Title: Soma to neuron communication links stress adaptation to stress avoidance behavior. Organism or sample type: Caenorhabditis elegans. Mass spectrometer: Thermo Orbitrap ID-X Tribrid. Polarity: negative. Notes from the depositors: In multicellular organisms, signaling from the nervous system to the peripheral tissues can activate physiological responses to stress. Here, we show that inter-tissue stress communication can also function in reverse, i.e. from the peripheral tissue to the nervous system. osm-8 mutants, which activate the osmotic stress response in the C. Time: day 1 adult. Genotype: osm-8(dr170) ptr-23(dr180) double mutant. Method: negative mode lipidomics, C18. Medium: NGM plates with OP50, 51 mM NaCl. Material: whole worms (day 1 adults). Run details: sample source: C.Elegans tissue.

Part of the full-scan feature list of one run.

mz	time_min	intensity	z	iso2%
293.0877	2.30	5.8e4	-	-
438.2623	2.33	3.5e5	-	-
700.3825	2.33	5.4e4	-	-
758.4243	2.33	5.3e4	-	-
363.1294	2.33	4.2e4	-	-
361.1325	2.36	2.5e5	-	-
285.2434	2.36	9.5e4	-	-
257.2120	2.36	8.9e4	-	-
501.2614	2.36	6.8e4	-	-
433.3168	2.36	5.6e4	-	-
379.1430	2.36	5.3e4	-	-
622.3335	2.36	5.0e4	-	-
593.3177	2.36	4.5e4	-	-
319.2277	2.38	2.0e5	1	-
250.1447	2.38	1.1e5	-	-
383.1382	2.38	7.3e4	-	-
764.4136	2.38	6.2e4	-	-
295.2277	2.41	3.0e5	1	-
575.1081	2.41	9.3e4	-	-
365.1815	2.41	5.3e4	-	-
596.3339	2.43	2.1e5	-	-
433.0660	2.43	1.8e5	-	-
732.4087	2.43	7.1e4	-	-
483.3324	2.43	5.5e4	-	-
366.2646	2.43	5.0e4	-	-
543.2810	2.43	4.4e4	-	-
558.2810	2.46	1.4e5	-	-
561.2551	2.46	5.7e4	-	-
331.2125	2.46	4.2e4	-	-
660.3492	2.48	8.4e4	-	-
589.2865	2.48	4.2e4	-	-
532.3041	2.51	2.0e5	-	-
565.0675	2.51	1.5e5	-	-
377.1639	2.51	8.4e4	-	-
493.0328	2.51	7.0e4	-	-
499.3639	2.51	4.9e4	-	-
438.2623	2.53	3.6e5	-	-
561.3283	2.53	5.5e4	-	-
339.1996	2.56	9.8e4	-	-
506.2885	2.58	1.7e5	-	-
620.3562	2.58	1.1e5	-	-
690.3982	2.58	7.6e4	-	-
638.3671	2.58	5.9e4	-	-
430.3535	2.61	1.3e5	-	-
612.3285	2.61	7.5e4	-	-
337.2055	2.61	7.0e4	-	-
519.0848	2.61	4.7e4	-	-
393.1762	2.61	4.2e4	-	-
501.0742	2.63	1.9e5	1	25
415.1605	2.63	4.7e4	-	-
575.2706	2.66	4.2e4	-	-
273.1859	2.69	2.4e5	1	-
676.3824	2.69	8.3e4	-	-
489.1969	2.69	4.2e4	-	-
405.2491	2.69	4.2e4	-	-
504.2728	2.71	2.8e5	-	-
320.2174	2.71	5.5e4	-	-
411.2022	2.71	4.2e4	-	-
282.2439	2.74	2.9e5	-	-
328.2493	2.74	1.9e5	-	-
318.2204	2.74	1.9e5	-	-
323.2591	2.74	1.0e5	-	-
301.1598	2.74	8.3e4	-	-
499.2547	2.74	4.5e4	-	-
720.4088	2.76	1.3e5	-	-
383.2226	2.76	7.2e4	-	-
589.2863	2.76	5.7e4	-	-
503.2130	2.76	5.0e4	-	-
360.2754	2.76	4.9e4	-	-
546.2811	2.79	1.3e5	-	-
491.2130	2.79	6.1e4	-	-
418.2160	2.79	5.5e4	-	-
386.2909	2.79	5.2e4	-	-
404.2005	2.79	4.9e4	-	-
439.1100	2.79	4.9e4	-	-
573.2915	2.81	5.8e4	-	-
492.2530	2.81	4.3e4	-	-
551.3070	2.81	4.2e4	-	-
312.2544	2.84	2.2e5	-	-
372.2754	2.84	1.2e5	-	-
324.2544	2.84	9.1e4	-	-
702.3982	2.84	7.0e4	-	-
598.3131	2.84	6.0e4	-	-
397.2591	2.84	5.8e4	-	-
409.2957	2.84	4.8e4	-	-
425.2905	2.84	4.5e4	-	-
477.1973	2.84	4.3e4	-	-
648.3492	2.86	1.6e5	-	-
799.0080	2.86	1.0e5	-	-
473.2747	2.86	1.0e5	-	-
432.2318	2.86	7.2e4	-	-
492.3093	2.86	7.0e4	-	-
348.1747	2.86	6.4e4	-	-
427.2698	2.86	5.8e4	-	-
982.5277	2.86	4.9e4	-	-
543.2809	2.86	4.8e4	-	-
603.3022	2.86	4.7e4	-	-
485.3117	2.86	4.6e4	-	-
487.2551	2.89	2.6e5	1	-
397.1356	2.89	2.3e5	-	-
599.2201	2.89	1.0e5	-	-
516.1574	2.89	8.6e4	-	-
515.1263	2.89	7.9e4	-	-
379.1250	2.89	6.7e4	-	-
575.3071	2.89	6.1e4	-	-
311.1134	2.89	4.7e4	-	-
593.0992	2.91	9.7e4	-	-
752.4345	2.91	8.2e4	-	-
599.4162	2.91	5.6e4	-	-
289.0928	2.91	5.4e4	-	-
668.3776	2.91	5.4e4	-	-
376.1691	2.91	5.3e4	-	-
421.2440	2.91	4.4e4	-	-
281.1030	2.91	4.4e4	-	-
423.2024	2.94	1.8e5	-	-
603.3389	2.94	1.4e5	-	-
533.2602	2.94	8.3e4	-	-
515.3223	2.94	7.2e4	-	-
515.4063	2.94	7.1e4	-	-
459.1870	2.94	4.3e4	-	-
362.1862	2.96	2.6e5	-	-
337.1428	2.96	1.6e5	-	-
490.2933	2.96	1.3e5	-	-
301.1757	2.96	8.7e4	-	-
454.8586	2.96	8.0e4	-	-
665.3869	2.96	6.0e4	-	-
434.2110	2.96	5.8e4	-	-
615.3006	2.96	4.6e4	-	-
634.3723	2.99	2.7e5	1	-
456.8561	2.99	2.2e5	-	-
458.8537	2.99	2.1e5	-	-
460.8512	2.99	1.1e5	-	-
457.1025	2.99	6.1e4	-	-
575.3438	2.99	5.5e4	-	-
513.3071	2.99	4.5e4	-	-
597.2889	3.02	2.3e5	1	-
389.3269	3.02	1.7e5	-	-
730.4296	3.02	7.1e4	-	-
549.2551	3.02	5.3e4	-	-
452.2779	3.04	2.5e5	-	-
365.2119	3.07	3.1e5	1	-
492.2727	3.07	1.4e5	-	-
530.2886	3.07	7.0e4	-	-
364.2044	3.07	5.4e4	-	-
437.2388	3.07	4.6e4	-	-
451.3427	3.09	4.2e4	-	-
665.0610	3.12	9.9e4	-	-
734.4245	3.14	2.0e5	1	-
435.1869	3.14	4.2e4	-	-
367.0887	3.17	2.8e5	-	-
365.1639	3.17	1.8e5	-	-
690.3982	3.17	6.9e4	-	-
341.1237	3.17	5.8e4	-	-
425.1851	3.19	1.4e5	-	-
342.2647	3.19	1.0e5	-	-
377.1639	3.19	1.0e5	-	-
296.2594	3.19	7.8e4	-	-
563.2709	3.19	7.0e4	-	-
388.2055	3.19	6.2e4	-	-
535.3122	3.19	5.3e4	-	-
561.3284	3.19	5.0e4	-	-
332.2361	3.19	4.3e4	-	-
560.2967	3.22	3.6e5	1	-
573.3300	3.22	9.8e4	-	-
360.2753	3.22	8.8e4	-	-
377.2654	3.22	7.6e4	-	-
390.1847	3.22	6.5e4	-	-
976.5388	3.22	6.0e4	-	-
742.4296	3.22	5.6e4	-	-
531.2444	3.22	5.3e4	-	-
339.1810	3.22	5.2e4	-	-
345.1187	3.22	4.5e4	-	-
288.2925	3.22	4.4e4	-	-
373.2592	3.22	4.3e4	-	-
1006.6842	3.24	2.3e5	1	-
662.3645	3.24	1.1e5	-	-
492.3091	3.24	9.7e4	-	-
457.2804	3.24	8.3e4	-	-
460.3277	3.24	7.2e4	-	-
958.5282	3.24	6.9e4	-	-
429.1762	3.24	6.8e4	-	-
350.2464	3.24	6.8e4	-	-
545.2601	3.24	6.5e4	-	-
708.4086	3.24	6.3e4	-	-
802.4506	3.24	5.8e4	-	-
529.3015	3.24	5.3e4	-	-
603.3018	3.24	5.0e4	-	-
517.2288	3.24	5.0e4	-	-
433.1713	3.24	4.9e4	-	-
573.3898	3.27	1.1e5	-	-
666.3992	3.27	1.1e5	-	-
274.1012	3.27	5.9e4	-	-
566.3457	3.27	5.9e4	-	-
272.1220	3.27	5.9e4	-	-
529.2652	3.27	5.8e4	-	-
605.3175	3.27	5.0e4	-	-
455.2283	3.27	4.7e4	-	-
559.2757	3.27	4.7e4	-	-
429.3218	3.27	4.3e4	-	-
381.1407	3.29	2.9e5	-	-
1115.7966	3.29	1.9e5	-	-
513.3687	3.29	1.8e5	-	-
506.3246	3.29	7.9e4	-	-
590.3802	3.29	7.5e4	-	-
448.2267	3.29	6.1e4	-	-
561.2911	3.29	5.8e4	-	-
316.1481	3.29	5.8e4	-	-
349.1864	3.29	5.2e4	-	-
314.0099	3.29	4.6e4	-	-
314.1325	3.29	4.3e4	-	-
669.4082	3.32	2.9e5	1	-
411.2749	3.32	1.3e5	-	-
325.1292	3.32	7.3e4	-	-
473.2741	3.32	5.8e4	-	-
503.2130	3.32	5.5e4	-	-
589.3228	3.32	5.4e4	-	-
792.4659	3.32	5.3e4	-	-
563.3070	3.32	4.9e4	-	-
575.3435	3.32	4.8e4	-	-
310.2386	3.34	2.2e5	-	-
402.2858	3.34	1.2e5	-	-
766.4501	3.34	9.7e4	-	-
381.2044	3.34	6.3e4	-	-
447.0637	3.37	1.4e5	-	-
682.3930	3.37	1.2e5	1	-
535.2758	3.37	9.2e4	-	-
344.2803	3.39	1.9e5	-	-
429.1063	3.39	1.0e5	-	-
696.4084	3.39	7.3e4	-	-
560.2969	3.42	1.8e5	-	-
263.2015	3.42	1.6e5	-	-
564.3303	3.42	9.7e4	-	-
760.4399	3.42	9.0e4	-	-
471.2960	3.42	5.0e4	-	-
693.0922	3.45	9.3e4	-	-
501.2703	3.45	8.0e4	-	-
385.1501	3.45	5.0e4	-	-
441.2491	3.45	4.9e4	-	-
664.3827	3.47	1.6e5	1	-
285.2435	3.47	1.3e5	-	-
716.4139	3.47	7.6e4	-	-
315.2176	3.47	6.5e4	-	-
311.1135	3.47	6.3e4	-	-
772.4401	3.47	6.1e4	-	-
580.3253	3.47	5.8e4	-	-
762.4553	3.47	4.9e4	-	-
513.1286	3.50	1.7e5	-	-
774.4552	3.50	1.5e5	-	-
575.0932	3.50	1.5e5	1	-
561.3322	3.50	1.3e5	-	-
724.4400	3.50	1.2e5	-	-
361.1325	3.50	1.1e5	-	-
438.2939	3.50	1.1e5	-	-
270.2155	3.50	7.6e4	-	-
439.3057	3.50	6.0e4	-	-
455.3011	3.50	5.7e4	-	-
330.1639	3.50	5.3e4	-	-
495.1177	3.50	5.2e4	-	-
465.3068	3.50	4.4e4	-	-
319.2277	3.52	1.2e5	-	-
396.2175	3.52	9.8e4	-	-
409.2956	3.52	7.2e4	-	-
481.3531	3.52	6.5e4	-	-
447.3113	3.52	6.2e4	-	-
992.5340	3.52	5.9e4	-	-
313.2384	3.55	2.5e5	-	-
730.4295	3.55	2.3e5	-	-
283.2278	3.55	1.9e5	-	-
439.3790	3.55	1.7e5	-	-
576.3305	3.55	1.4e5	-	-
437.3634	3.55	1.4e5	-	-
483.3688	3.55	1.3e5	-	-
385.2956	3.55	1.3e5	-	-
387.2748	3.55	1.2e5	-	-
497.3845	3.55	1.1e5	-	-
942.5336	3.55	1.0e5	-	-
343.2486	3.55	8.4e4	-	-
461.2753	3.55	8.4e4	-	-
415.2698	3.55	8.1e4	-	-
951.5420	3.55	7.5e4	-	-
403.2698	3.55	6.8e4	-	-
583.4214	3.55	6.4e4	-	-
397.2231	3.55	5.8e4	-	-
435.2598	3.55	5.2e4	-	-
391.1795	3.57	3.4e5	-	-
327.2540	3.57	2.9e5	-	-
285.2070	3.57	2.1e5	-	-
706.4293	3.57	2.0e5	-	-
960.5442	3.57	2.0e5	1	-
340.2935	3.57	1.9e5	-	-
660.3875	3.57	1.5e5	-	-
944.5490	3.57	1.4e5	-	-
816.4660	3.57	9.5e4	-	-
499.3639	3.57	9.4e4	-	-
397.2957	3.57	9.4e4	-	-
485.3845	3.57	8.6e4	-	-
513.4159	3.57	8.6e4	-	-
493.3896	3.57	8.5e4	-	-
323.2593	3.57	8.1e4	-	-
315.2541	3.57	7.6e4	-	-
485.3477	3.57	7.2e4	-	-
507.3325	3.57	7.2e4	-	-
487.2182	3.57	6.0e4	-	-
878.4664	3.57	5.6e4	-	-
501.3433	3.57	5.4e4	-	-
467.3739	3.60	2.5e5	-	-
487.3275	3.60	2.3e5	-	-
704.4139	3.60	2.2e5	1	-
530.1975	3.60	2.1e5	-	-
722.4247	3.60	2.1e5	-	-
372.2751	3.60	2.1e5	-	-
383.2800	3.60	1.9e5	-	-
648.3876	3.60	1.8e5	-	-
367.2851	3.60	1.7e5	-	-
299.2226	3.60	1.2e5	-	-
541.4108	3.60	1.2e5	-	-
425.2905	3.60	1.1e5	-	-
339.2538	3.60	1.0e5	-	-
511.3636	3.60	9.9e4	-	-
527.4318	3.60	9.6e4	-	-
555.4265	3.60	9.0e4	-	-
429.2853	3.60	8.7e4	-	-
555.3897	3.60	8.6e4	-	-
924.5228	3.60	8.3e4	-	-
509.3844	3.60	8.2e4	-	-
527.3954	3.60	7.5e4	-	-
634.3721	3.60	6.6e4	-	-
431.2646	3.60	6.2e4	-	-
455.3739	3.62	2.9e5	-	-
453.3582	3.62	2.1e5	-	-
371.2800	3.62	1.5e5	-	-
550.3147	3.62	1.5e5	-	-
427.3425	3.62	1.5e5	-	-
465.2233	3.62	1.3e5	-	-
846.4757	3.62	1.3e5	-	-
495.4052	3.62	1.3e5	-	-
483.4051	3.62	1.2e5	-	-
932.5275	3.62	1.1e5	-	-
824.4712	3.62	1.1e5	-	-
511.4366	3.62	1.0e5	-	-
525.3794	3.62	1.0e5	-	-
423.3476	3.62	1.0e5	-	-
800.4712	3.62	1.0e5	-	-
539.3950	3.62	1.0e5	-	-
900.5233	3.62	9.6e4	-	-
471.3325	3.62	8.3e4	-	-
581.4422	3.62	8.3e4	-	-
483.3325	3.62	8.2e4	-	-
367.2487	3.62	7.9e4	-	-
256.1998	3.62	7.6e4	-	-
948.5457	3.62	6.7e4	-	-
429.1764	3.62	5.6e4	-	-
358.1948	3.62	5.4e4	-	-
344.2803	3.65	3.3e5	-	-
397.3320	3.65	1.9e5	-	-
602.3461	3.65	1.6e5	-	-
652.3830	3.65	1.4e5	-	-
469.3532	3.65	1.4e5	-	-
370.3040	3.65	1.3e5	-	-
367.3215	3.65	1.3e5	-	-
353.2694	3.65	1.2e5	-	-
399.3112	3.65	1.2e5	-	-
439.3427	3.65	1.2e5	-	-
325.2383	3.65	1.1e5	-	-
950.5374	3.65	1.1e5	-	-
523.4001	3.65	1.1e5	-	-
296.2674	3.65	9.9e4	-	-
553.4106	3.65	9.6e4	-	-
731.4334	3.65	8.2e4	-	-
541.3744	3.65	7.8e4	-	-
441.2851	3.65	7.6e4	-	-
569.1368	3.65	7.2e4	-	-
467.3375	3.65	7.1e4	-	-
453.3219	3.65	7.0e4	-	-
927.5420	3.65	6.9e4	-	-
491.2859	3.65	5.8e4	-	-
425.3269	3.67	2.3e5	-	-
355.2850	3.67	2.1e5	-	-
409.3319	3.67	2.0e5	-	-
564.3438	3.67	1.9e5	-	-
748.4396	3.67	1.9e5	-	-
413.3269	3.67	1.6e5	-	-
511.4002	3.67	1.5e5	-	-
455.3375	3.67	1.0e5	-	-
625.4683	3.67	9.5e4	-	-
952.5531	3.67	9.4e4	-	-
513.3428	3.67	9.4e4	-	-
732.4452	3.67	9.0e4	-	-
513.3794	3.67	8.6e4	-	-
946.5640	3.67	8.4e4	-	-
468.3774	3.67	7.7e4	-	-
611.4527	3.67	7.1e4	-	-
628.3620	3.67	7.0e4	-	-
497.3480	3.67	6.9e4	-	-
346.2595	3.67	6.4e4	-	-
459.2960	3.67	5.7e4	-	-
311.2590	3.70	2.3e5	-	-
738.4560	3.70	2.0e5	-	-
383.3163	3.70	1.7e5	-	-
604.3617	3.70	1.3e5	-	-
